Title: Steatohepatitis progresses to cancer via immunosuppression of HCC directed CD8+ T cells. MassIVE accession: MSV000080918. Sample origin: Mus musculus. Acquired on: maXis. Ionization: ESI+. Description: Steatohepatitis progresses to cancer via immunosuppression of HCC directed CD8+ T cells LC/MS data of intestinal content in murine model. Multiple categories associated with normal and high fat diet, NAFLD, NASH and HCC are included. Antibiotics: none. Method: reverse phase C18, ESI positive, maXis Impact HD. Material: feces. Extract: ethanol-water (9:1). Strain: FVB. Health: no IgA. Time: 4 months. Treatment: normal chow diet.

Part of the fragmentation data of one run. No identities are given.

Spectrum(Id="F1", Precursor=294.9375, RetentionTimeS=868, moz=[226.952,158.967,90.977,192.011,227.954,276.147,159.970,293.133,185.081,236.125,254.121,186.221], rel=[999,736,527,125,120,116,97,97,88,88,88,51])

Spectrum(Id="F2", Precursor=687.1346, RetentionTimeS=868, moz=[687.135,685.549,667.460,667.800,679.470,614.487,656.398,467.291,667.137,329.194,611.306,228.821,286.854,378.312,650.480,668.792,685.470,285.072,438.795,389.766,604.904,683.414,681.817], rel=[999,45,26,23,23,20,20,19,19,19,18,17,17,17,17,17,17,17,17,16,16,16,16])

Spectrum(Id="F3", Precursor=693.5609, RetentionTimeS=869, moz=[693.563,664.060,667.444,685.060,353.270,312.001,424.372,623.473,440.318,667.731,255.975,667.490,415.278,666.951,87.042,500.275,268.963,342.771,97.097,101.070,354.268,668.125,691.583,203.106,213.106,327.222,352.806,468.148,488.872,631.615,411.198], rel=[999,44,41,40,38,26,26,26,24,24,23,23,23,23,22,22,21,20,19,19,19,19,19,18,18,18,18,18,18,18,17])

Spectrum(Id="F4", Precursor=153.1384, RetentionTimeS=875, moz=[153.139,85.073], rel=[999,78])

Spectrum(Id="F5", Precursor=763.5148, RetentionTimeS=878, moz=[101.070,763.514,226.951,158.963,761.512,102.126,488.888,430.912,148.003,760.489,607.406,216.930,520.278,702.881,362.926,398.764,604.780,102.079,218.914,586.234,147.976,693.555,383.155,408.860,502.309,749.547,146.971,608.883,90.977,760.416,395.207,507.733,737.463,429.271,619.403,424.891], rel=[999,216,204,183,139,104,104,94,87,87,85,83,83,79,73,73,69,67,67,67,65,65,62,62,62,62,60,58,56,56,54,54,54,52,52,48])

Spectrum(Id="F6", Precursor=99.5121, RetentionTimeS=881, moz=[97.009,88.005,98.008,89.002,74.939,94.943], rel=[999,376,130,69,36,33])

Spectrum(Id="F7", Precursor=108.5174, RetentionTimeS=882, moz=[98.012,100.014,89.007,96.008,97.010,106.015,86.002,107.010], rel=[999,543,449,436,422,389,208,101])

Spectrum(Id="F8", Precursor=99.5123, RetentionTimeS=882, moz=[97.009,88.004,98.008,87.002,88.093], rel=[999,517,175,72,31])

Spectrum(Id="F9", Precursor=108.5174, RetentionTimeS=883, moz=[87.004,98.014,96.009,97.008,95.011,105.014,86.006,89.009,100.013,105.987,87.105,97.951,107.016,99.949,104.018,106.099,80.931,99.070], rel=[999,724,476,358,233,162,149,110,86,76,71,68,68,60,60,52,50,42])

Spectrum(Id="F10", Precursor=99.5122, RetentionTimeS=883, moz=[97.009,88.005,87.004,96.011,98.005,78.998,89.002,92.948,77.999,88.066], rel=[999,450,409,202,139,86,86,49,37,35])

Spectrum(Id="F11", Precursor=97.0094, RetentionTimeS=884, moz=[87.005,86.890,97.008], rel=[999,152,112])

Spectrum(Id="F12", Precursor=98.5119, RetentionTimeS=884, moz=[87.004,96.009,97.009,77.998,88.954,88.007,95.013,91.871], rel=[999,937,171,143,51,44,37,32])

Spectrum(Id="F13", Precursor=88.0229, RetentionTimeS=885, moz=[86.005,85.007,77.001,78.001], rel=[999,202,160,96])

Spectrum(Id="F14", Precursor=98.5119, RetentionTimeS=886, moz=[87.004,96.009,95.011,97.009,77.998,90.947,86.006], rel=[999,802,121,105,89,87,71])

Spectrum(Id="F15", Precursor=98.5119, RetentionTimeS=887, moz=[87.004,96.009,86.006,97.010,77.998,95.010,90.948,88.005], rel=[999,841,131,89,73,48,47,35])

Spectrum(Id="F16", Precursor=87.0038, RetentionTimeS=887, moz=[87.003,77.001], rel=[999,214])

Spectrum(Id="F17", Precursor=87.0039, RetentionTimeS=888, moz=[87.003,81.937], rel=[999,151])

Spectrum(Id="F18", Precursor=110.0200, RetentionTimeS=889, moz=[87.004,96.009,99.013,98.014,86.005,105.015,77.999,95.011,108.017,88.005,99.947], rel=[999,679,303,125,117,85,72,63,37,33,31])

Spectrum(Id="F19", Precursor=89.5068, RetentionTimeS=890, moz=[87.004,86.006,77.998], rel=[999,116,85])

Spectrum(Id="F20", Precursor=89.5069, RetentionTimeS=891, moz=[87.004,86.006,77.998], rel=[999,98,43])

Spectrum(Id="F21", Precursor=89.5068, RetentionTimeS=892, moz=[87.004,86.006,77.999], rel=[999,112,70])

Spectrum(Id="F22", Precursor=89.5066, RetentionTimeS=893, moz=[87.003,77.998,86.007], rel=[999,118,86])

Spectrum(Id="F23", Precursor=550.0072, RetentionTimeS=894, moz=[526.993,115.960,133.972,527.494,528.497,536.996,538.502,527.994,526.489,342.919,131.974,472.756,526.004,321.934,519.508,528.985,121.048,460.747], rel=[999,357,198,175,143,108,103,81,78,59,51,41,38,37,36,35,33,30])

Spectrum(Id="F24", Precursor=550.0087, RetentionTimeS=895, moz=[526.992,527.494,133.971,538.503,527.992,536.992,115.958,526.501,528.988,321.934,525.996,151.984,537.993,95.012,247.927,433.938,527.438,539.998,459.770,539.009,470.990,515.491,545.947,74.935,117.966,506.784], rel=[999,255,203,132,125,109,102,83,82,61,58,52,52,45,45,42,39,39,35,35,35,33,32,31,31,30])

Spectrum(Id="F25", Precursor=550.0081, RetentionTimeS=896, moz=[526.992,527.493,115.960,133.970,527.995,538.505,525.993,537.000,528.985,516.733,538.003,246.927,420.708,530.003,172.957,538.987,117.961,320.915,470.984,417.707,319.937,155.984,329.273,528.521,487.152,503.914], rel=[999,308,175,160,160,95,90,70,56,55,53,46,45,44,43,42,41,40,37,36,34,34,34,34,33,33])

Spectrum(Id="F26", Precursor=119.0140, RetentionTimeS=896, moz=[119.014,76.932,109.022,110.009,98.009,97.012,78.985], rel=[999,716,627,552,477,403,358])

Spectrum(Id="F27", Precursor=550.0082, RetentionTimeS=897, moz=[526.994,527.998,537.995,133.971,527.496,538.502,115.960,526.015,536.994,117.959,545.955,319.932,516.985,321.929,492.056,547.616,151.979,399.945,485.668,284.892,427.053,453.957,247.936,412.874,222.948,359.865,440.462,538.960], rel=[999,204,159,135,134,122,90,85,76,53,44,40,40,39,39,39,38,38,38,37,36,36,34,34,32,31,30,30])

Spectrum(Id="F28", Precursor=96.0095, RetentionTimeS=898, moz=[87.004,86.007,96.008,90.946,94.065,89.937], rel=[999,307,207,146,68,34])

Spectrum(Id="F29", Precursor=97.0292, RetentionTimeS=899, moz=[87.004,86.008,77.999,90.949,81.999,93.020,95.013], rel=[999,125,69,67,52,40,31])

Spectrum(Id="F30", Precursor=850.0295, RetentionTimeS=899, moz=[807.999,675.980,808.988,276.971,471.960,767.240,203.975,328.992,394.252,348.976,164.961,206.928,543.973,551.784,546.678,687.143,140.064,544.963,688.121,783.440,815.372,220.069,583.975,767.299,318.953,332.964,533.358,677.604,677.909,733.447,371.957,399.954,436.947,120.081,175.990,341.919], rel=[999,364,241,141,112,112,109,109,109,97,94,94,94,94,91,88,85,85,82,82,82,79,79,79,76,76,76,76,76,76,73,73,73,71,71,71])

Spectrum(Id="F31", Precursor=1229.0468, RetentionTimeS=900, moz=[698.045,922.000,237.010,1195.802,1140.233,499.103,328.963,341.905,1060.963,1065.766,1181.575,500.107,594.136,1102.245,1128.699,1097.052], rel=[999,864,783,783,756,729,621,621,621,621,621,567,540,513,513,405])
